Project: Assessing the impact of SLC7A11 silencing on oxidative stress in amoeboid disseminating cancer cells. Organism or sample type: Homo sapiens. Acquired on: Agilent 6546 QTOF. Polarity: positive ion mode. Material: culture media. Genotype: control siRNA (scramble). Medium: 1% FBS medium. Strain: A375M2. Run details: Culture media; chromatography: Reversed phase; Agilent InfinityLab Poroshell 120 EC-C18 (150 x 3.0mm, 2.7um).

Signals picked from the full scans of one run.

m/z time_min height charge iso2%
428.224 0.13 5.2e3 - -
481.259 0.15 8.7e3 - -
560.467 0.15 7.4e3 - -
104.106 0.15 5.7e3 - -
701.387 0.15 5.6e3 - -
561.471 0.15 5.2e3 - -
574.458 0.17 1.9e4 1 -
350.890 0.17 1.2e4 - -
418.876 0.17 5.7e3 - -
475.321 0.17 5.5e3 - -
282.903 0.18 1.4e4 - -
122.070 0.18 1.2e4 - -
556.375 0.18 9.8e3 - -
412.860 0.18 8.9e3 - -
266.926 0.18 6.3e3 - -
110.008 0.20 3.0e4 1 15
344.873 0.20 2.8e4 - -
339.371 0.20 2.6e4 1 -
214.926 0.20 1.4e4 - -
474.829 0.20 1.3e4 - -
328.896 0.20 1.0e4 - -
599.362 0.20 9.9e3 1 -
218.909 0.20 9.4e3 - -
458.852 0.20 9.2e3 - -
182.961 0.20 8.6e3 - -
170.927 0.20 7.6e3 - -
215.919 0.20 5.6e3 - -
355.366 0.20 5.6e3 - -
143.996 0.22 2.2e4 - -
128.018 0.22 1.8e4 - -
162.972 0.22 1.3e4 - -
385.169 0.22 5.9e3 - -
125.985 0.22 5.8e3 - -
140.001 0.23 1.5e4 - -
186.006 0.23 1.3e4 - -
136.930 0.27 1.9e4 - -
126.127 0.35 2.9e4 1 -
160.180 0.35 1.4e4 - -
143.153 0.35 7.8e3 - -
120.935 0.37 1.8e4 - -
320.850 0.37 6.9e3 - -
298.868 0.38 3.1e4 - -
252.863 0.38 1.1e4 - -
174.877 0.38 9.5e3 - -
168.912 0.38 7.1e3 - -
117.930 0.40 2.0e4 - -
126.935 0.40 1.7e4 - -
282.891 0.40 9.5e3 1 22
224.885 0.40 7.9e3 - -
218.888 0.42 7.7e3 - -
258.880 0.42 5.3e3 - -
124.086 0.43 1.7e4 - -
118.946 0.43 1.0e4 - -
288.840 0.43 8.0e3 - -
236.898 0.47 3.4e4 - -
450.807 0.47 1.1e4 - -
233.890 0.47 8.2e3 - -
648.749 0.47 6.3e3 - -
100.963 0.47 5.3e3 - -
434.842 0.48 1.3e4 - -
239.965 0.50 1.2e4 1 20
626.765 0.50 9.6e3 - -
642.734 0.50 6.2e3 - -
604.789 0.52 1.6e4 - -
101.949 0.52 9.8e3 - -
410.816 0.52 9.6e3 - -
394.849 0.52 7.3e3 - -
818.697 0.52 6.1e3 - -
321.872 0.52 5.7e3 - -
824.710 0.52 5.2e3 - -
196.915 0.53 1.6e4 - -
255.943 0.53 6.8e3 - -
610.803 0.55 1.2e4 - -
539.397 0.55 6.5e3 - -
200.899 0.55 6.3e3 - -
632.785 0.55 6.1e3 - -
202.923 0.57 9.7e3 - -
802.730 0.57 7.7e3 - -
414.847 0.57 6.9e3 - -
197.923 0.57 5.5e3 - -
206.928 0.57 5.4e3 - -
978.691 0.58 6.9e3 - -
118.085 0.58 6.1e3 - -
808.746 0.58 5.3e3 - -
412.859 0.60 3.6e4 - -
786.764 0.60 8.5e3 - -
418.875 0.60 5.5e3 - -
962.726 0.62 7.4e3 - -
560.467 0.62 7.1e3 1 -
532.434 0.62 6.9e3 1 -
594.839 0.62 6.4e3 - -
780.751 0.63 1.3e4 - -
398.873 0.63 1.0e4 - -
531.404 0.65 2.0e4 1 19
126.054 0.67 1.8e4 - -
590.801 0.67 1.2e4 - -
252.142 0.68 1.7e4 - -
942.726 0.68 9.2e3 - -
574.833 0.68 8.9e3 - -
750.796 0.68 8.7e3 - -
1102.738 0.68 5.3e3 - -
766.763 0.70 1.0e4 - -
358.880 0.70 7.9e3 - -
704.857 0.73 1.2e4 - -
926.759 0.73 8.7e3 - -
1102.719 0.75 1.1e4 - -
405.844 0.75 1.1e4 - -
1278.685 0.75 6.0e3 - -
902.799 0.77 2.1e4 1 -
356.892 0.77 9.6e3 - -
567.845 0.77 7.0e3 - -
757.769 0.77 5.8e3 - -
1232.742 0.77 5.4e3 - -
728.816 0.78 2.2e4 - -
581.806 0.78 1.5e4 - -
1254.724 0.78 1.2e4 1 -
178.974 0.78 9.5e3 - -
880.820 0.78 9.3e3 - -
1308.638 0.78 7.2e3 - -
1094.730 0.80 2.1e4 - -
1080.742 0.80 2.1e4 1 11
904.779 0.80 1.8e4 - -
1118.690 0.80 9.5e3 - -
100.075 0.80 5.9e3 - -
1294.653 0.82 7.4e3 - -
160.964 0.82 6.4e3 - -
112.954 0.82 5.6e3 - -
726.837 0.83 2.7e4 1 -
1056.783 0.83 9.0e3 - -
1430.687 0.83 8.3e3 - -
528.895 0.85 2.0e4 - -
1078.762 0.85 1.9e4 1 -
1270.692 0.85 1.0e4 - -
177.973 0.85 8.9e3 - -
1452.667 0.85 7.9e3 - -
1109.695 0.85 6.0e3 - -
942.735 0.85 5.4e3 - -
1100.742 0.87 1.4e4 - -
1254.727 0.88 1.4e4 - -
1468.633 0.88 1.1e4 1 13
1132.673 0.88 8.7e3 - -
110.939 0.88 7.2e3 - -
551.868 0.88 6.4e3 - -
918.767 0.92 2.6e4 - -
1292.671 0.92 1.7e4 - -
1276.705 0.92 1.1e4 - -
1644.596 0.93 5.3e3 - -
924.781 0.97 1.5e4 - -
159.963 0.97 8.2e3 - -
552.876 0.98 8.6e3 - -
114.090 0.98 5.2e3 - -
922.003 1.02 3.1e4 - -
1308.637 1.03 7.4e3 - -
392.882 1.03 6.7e3 - -
180.941 1.05 6.1e3 - -
1116.709 1.07 1.8e4 1 -
748.819 1.07 1.5e4 - -
1122.724 1.07 6.5e3 - -
940.746 1.08 1.8e4 - -
1314.652 1.08 7.6e3 - -
419.084 1.10 5.8e3 - -
1298.687 1.10 5.8e3 - -
568.845 1.12 6.8e3 - -
764.784 1.13 2.2e4 - -
394.871 1.13 7.5e3 - -
923.006 1.13 7.2e3 - -
1490.612 1.15 6.8e3 1 -
770.810 1.15 5.8e3 - -
1122.732 1.17 6.1e3 - -
214.926 1.18 1.5e4 - -
946.776 1.22 5.8e3 - -
372.869 1.23 2.8e4 - -
396.894 1.23 2.4e4 1 -
572.857 1.23 1.8e4 - -
1138.690 1.23 9.8e3 - -
956.714 1.27 1.1e4 - -
391.883 1.27 8.5e3 - -
1330.619 1.28 5.2e3 - -
375.903 1.30 1.0e4 - -
770.801 1.30 7.9e3 - -
1154.655 1.30 5.2e3 - -
588.823 1.33 3.2e4 - -
220.934 1.35 3.6e4 - -
962.728 1.35 9.9e3 - -
1094.739 1.35 6.4e3 - -
158.968 1.37 2.3e4 - -
102.942 1.37 1.1e4 - -
552.866 1.37 9.2e3 - -
946.762 1.37 7.2e3 - -
590.801 1.38 7.9e3 - -
594.838 1.40 9.1e3 - -
201.101 1.43 5.9e3 - -
1160.671 1.43 5.7e3 - -
978.691 1.50 6.5e3 - -
182.926 1.50 5.5e3 - -
120.953 1.53 6.3e3 - -
604.789 1.55 1.5e4 - -
808.747 1.55 7.1e3 - -
984.709 1.55 5.5e3 - -
214.927 1.57 2.0e4 - -
418.876 1.58 1.0e4 - -
802.731 1.58 8.5e3 - -
123.054 1.58 7.1e3 - -
394.850 1.62 8.6e3 - -
786.766 1.65 1.3e4 - -
610.804 1.67 1.6e4 - -
818.698 1.68 5.5e3 - -
196.916 1.70 1.6e4 - -
180.929 1.72 3.2e4 - -
550.878 1.72 6.2e3 - -
202.923 1.75 1.6e4 - -
616.819 1.77 5.6e3 - -
824.722 1.78 5.2e3 - -
218.938 1.83 1.7e4 - -
626.769 1.87 1.0e4 - -
632.786 1.93 9.1e3 - -
414.840 1.95 8.7e3 - -
181.930 1.97 5.2e3 - -
214.926 1.98 2.3e4 - -
406.852 1.98 1.1e4 - -
396.885 1.98 1.0e4 - -
200.928 1.98 8.7e3 - -
654.767 2.02 6.3e3 - -
802.735 2.03 7.8e3 - -
444.798 2.03 7.4e3 - -
394.848 2.07 7.9e3 - -
824.713 2.08 6.1e3 - -
414.849 2.12 5.5e3 - -
246.933 2.18 1.3e4 - -
214.926 2.20 2.1e4 - -
440.859 2.20 6.0e3 - -
198.961 2.22 5.9e3 - -
444.799 2.23 7.2e3 - -
212.879 2.25 8.4e3 - -
197.923 2.25 7.2e3 - -
258.880 2.28 9.5e3 - -
200.899 2.28 6.3e3 - -
230.889 2.30 1.3e4 - -
242.916 2.32 8.1e3 - -
252.864 2.38 5.7e3 - -
236.909 2.40 5.8e3 - -
648.752 2.42 6.5e3 - -
394.838 2.45 5.5e3 - -
396.890 2.47 7.8e3 - -
278.905 2.47 6.5e3 - -
450.809 2.48 1.0e4 - -
376.903 2.50 5.8e3 - -
396.884 2.53 8.1e3 - -
394.850 2.55 7.4e3 - -
236.909 2.57 6.2e3 - -
434.843 2.58 2.0e4 - -
601.283 2.60 2.2e4 - -
300.644 2.60 1.2e4 2 -
456.825 2.60 1.1e4 - -
776.243 2.60 1.1e4 1 -
271.915 2.60 5.4e3 - -
407.186 2.62 2.0e4 1 -
158.080 2.62 9.4e3 - -
291.638 2.62 8.8e3 - -
570.270 2.62 5.3e3 - -
642.746 2.62 5.3e3 - -
439.212 2.63 2.3e4 1 -
614.295 2.63 2.2e4 1 -
398.593 2.63 6.8e3 - -
307.651 2.63 5.2e3 - -
239.966 2.65 1.4e4 - -
304.885 2.67 6.3e3 - -
394.839 2.67 5.2e3 - -
410.816 2.68 1.2e4 - -
218.888 2.68 1.1e4 - -
642.736 2.68 8.5e3 - -
197.923 2.68 7.8e3 - -
321.871 2.68 6.2e3 - -
224.885 2.70 2.1e4 - -
233.890 2.70 2.0e4 - -
109.942 2.70 2.0e4 - -
100.963 2.70 1.6e4 - -
185.892 2.70 1.6e4 - -
216.897 2.70 1.3e4 - -
512.778 2.70 1.2e4 - -
225.901 2.70 1.1e4 - -
340.845 2.70 1.1e4 - -
302.891 2.70 1.1e4 - -
320.850 2.70 9.7e3 - -
177.903 2.70 6.5e3 - -
226.897 2.70 6.1e3 - -
458.784 2.70 5.8e3 - -
123.945 2.70 5.6e3 - -
243.858 2.70 5.2e3 - -
126.936 2.72 2.6e4 - -
118.947 2.72 2.5e4 - -
168.912 2.72 1.7e4 - -
236.886 2.72 1.4e4 - -
244.875 2.72 1.3e4 - -
466.773 2.72 1.1e4 - -
336.816 2.72 9.6e3 - -
302.862 2.72 8.3e3 - -
158.900 2.72 7.0e3 - -
496.800 2.72 6.9e3 - -
280.858 2.72 6.5e3 - -
359.819 2.72 6.1e3 - -
213.870 2.72 5.7e3 - -
317.846 2.72 5.6e3 - -
309.854 2.72 5.5e3 - -
119.946 2.72 5.5e3 - -
385.817 2.72 5.4e3 - -
382.821 2.73 2.0e4 - -
145.909 2.73 1.9e4 - -
275.866 2.73 1.6e4 - -
160.923 2.73 1.1e4 - -
320.838 2.73 9.3e3 - -
126.127 2.73 8.4e3 - -
282.903 2.73 8.2e3 - -
137.920 2.73 7.7e3 - -
271.837 2.73 7.0e3 - -
328.827 2.73 7.0e3 - -
158.882 2.73 6.9e3 - -
393.805 2.73 6.2e3 - -
263.848 2.73 5.4e3 - -
210.887 2.75 2.6e4 - -
267.877 2.75 2.5e4 - -
202.899 2.75 2.4e4 - -
580.752 2.75 6.4e3 - -
710.708 2.75 5.6e3 - -
202.932 2.77 1.0e4 - -
111.009 2.77 9.6e3 - -
127.909 2.77 8.6e3 - -
397.834 2.77 8.5e3 1 39
348.865 2.77 7.1e3 - -
718.766 2.77 7.1e3 - -
478.823 2.77 5.6e3 - -
588.809 2.78 1.8e4 1 23
332.856 2.78 1.5e4 2 -
450.796 2.78 1.2e4 1 29
604.787 2.78 1.1e4 - -
203.898 2.78 5.9e3 - -
300.901 2.78 5.8e3 - -
170.927 2.80 3.3e4 - -
442.876 2.80 3.0e4 1 32
218.909 2.80 3.0e4 - -
572.832 2.80 1.7e4 1 40
154.949 2.80 1.6e4 - -
312.918 2.80 1.5e4 - -
194.910 2.80 9.1e3 - -
112.922 2.80 7.6e3 - -
702.789 2.80 7.3e3 - -
430.858 2.80 6.7e3 - -
325.369 2.80 6.4e3 - -
381.857 2.80 6.0e3 - -
694.731 2.80 5.7e3 1 -
254.896 2.80 5.2e3 - -
434.818 2.82 9.6e3 - -
186.086 2.82 7.2e3 - -
158.927 2.82 7.1e3 - -
564.775 2.82 7.0e3 1 55
247.122 2.82 6.5e3 - -
350.865 2.82 5.8e3 - -
314.917 2.82 5.6e3 - -
462.844 2.82 5.5e3 - -
366.843 2.83 1.5e4 - -
144.909 2.83 1.0e4 - -
112.005 2.83 9.0e3 - -
426.898 2.83 6.7e3 - -
260.888 2.83 5.4e3 - -
184.959 2.85 3.5e4 1 8
124.939 2.85 3.5e4 1 -
183.962 2.85 3.2e4 - -
204.097 2.85 1.6e4 - -
259.889 2.85 1.4e4 - -
129.138 2.85 1.3e4 - -
109.962 2.85 1.2e4 - -
283.892 2.85 9.2e3 - -
186.921 2.85 8.9e3 - -
284.888 2.85 8.4e3 - -
389.845 2.85 7.1e3 1 -
140.969 2.85 6.2e3 - -
284.923 2.85 5.8e3 - -
251.899 2.85 5.8e3 2 -
138.972 2.87 1.9e4 - -
110.959 2.87 1.5e4 - -
324.867 2.87 1.4e4 - -
266.914 2.87 1.3e4 - -
352.897 2.87 8.8e3 - -
414.880 2.87 8.7e3 - -
368.876 2.87 7.5e3 - -
238.918 2.87 7.4e3 - -
316.878 2.87 7.3e3 - -
556.855 2.87 7.0e3 - -
398.903 2.87 6.6e3 - -
139.973 2.87 6.5e3 - -
313.919 2.87 5.7e3 - -
203.222 2.87 5.4e3 - -
268.912 2.87 5.4e3 - -
112.111 2.88 9.1e3 - -
334.852 2.90 2.5e4 1 -
350.829 2.90 2.5e4 - -
176.883 2.90 1.9e4 - -
185.059 2.90 1.9e4 - -
130.086 2.90 1.9e4 - -
464.808 2.90 1.2e4 - -
